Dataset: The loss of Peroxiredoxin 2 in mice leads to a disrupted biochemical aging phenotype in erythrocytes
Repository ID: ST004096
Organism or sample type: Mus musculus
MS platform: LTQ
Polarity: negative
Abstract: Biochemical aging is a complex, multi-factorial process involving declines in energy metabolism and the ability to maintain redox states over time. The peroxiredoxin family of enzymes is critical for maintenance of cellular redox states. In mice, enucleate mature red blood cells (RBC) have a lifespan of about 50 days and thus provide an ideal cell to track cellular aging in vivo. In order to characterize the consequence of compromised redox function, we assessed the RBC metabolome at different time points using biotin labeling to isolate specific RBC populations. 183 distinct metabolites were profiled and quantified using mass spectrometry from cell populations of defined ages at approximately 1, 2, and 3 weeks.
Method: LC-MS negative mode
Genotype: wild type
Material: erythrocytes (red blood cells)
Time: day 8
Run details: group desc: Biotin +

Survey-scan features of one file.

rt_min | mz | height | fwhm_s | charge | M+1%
0.72 | 285.2 | 3.1e4 | 3 | - | -
0.72 | 167.2 | 2.2e4 | 3 | - | -
0.72 | 807.6 | 2.1e4 | 2 | - | -
0.72 | 715.5 | 2.0e4 | 4 | - | -
0.72 | 394.0 | 2.0e4 | 5 | - | -
0.72 | 658.0 | 1.9e4 | 2 | - | -
0.72 | 275.4 | 1.9e4 | 2 | - | -
0.72 | 742.9 | 1.9e4 | 4 | 1 | 71
0.72 | 776.8 | 1.8e4 | 4 | - | -
0.72 | 735.3 | 1.7e4 | 3 | - | -
0.72 | 329.8 | 1.7e4 | 4 | - | -
0.72 | 644.4 | 1.6e4 | 5 | - | -
0.72 | 887.5 | 1.6e4 | 3 | - | -
0.72 | 226.0 | 1.6e4 | 3 | - | -
0.73 | 369.8 | 4.2e4 | 3 | - | -
0.73 | 456.9 | 2.8e4 | 2 | - | -
0.73 | 597.0 | 2.4e4 | 5 | - | -
0.73 | 600.3 | 2.3e4 | 5 | - | -
0.73 | 731.3 | 1.8e4 | 3 | - | -
0.73 | 385.8 | 1.8e4 | 4 | - | -
0.73 | 555.7 | 1.7e4 | 4 | - | -
0.73 | 883.5 | 1.6e4 | 3 | - | -
0.73 | 149.1 | 2.8e4 | 2 | - | -
0.74 | 163.1 | 2.3e4 | 5 | - | -
0.75 | 344.1 | 2.2e4 | 3 | - | -
0.76 | 306.1 | 1.9e5 | 3 | 1 | 13
0.76 | 150.3 | 1.7e4 | 2 | - | -
0.77 | 130.1 | 1.7e4 | 3 | - | -
0.78 | 346.1 | 6.6e4 | 3 | - | -
0.78 | 355.1 | 4.5e4 | 3 | 1 | 19
0.78 | 354.2 | 1.8e4 | 3 | - | -
0.81 | 105.2 | 4.3e4 | 5 | - | -
0.82 | 228.0 | 7.1e4 | 2 | - | -
0.84 | 113.1 | 2.2e4 | 3 | - | -
0.89 | 288.1 | 3.2e4 | 2 | 1 | 16
1.00 | 127.1 | 2.5e4 | 3 | - | -
1.06 | 107.0 | 1.7e5 | 134 | - | -
1.12 | 151.1 | 3.4e5 | 3 | 1 | 7
1.12 | 196.9 | 3.0e4 | 3 | 1 | 14
1.12 | 150.3 | 2.2e4 | 4 | - | -
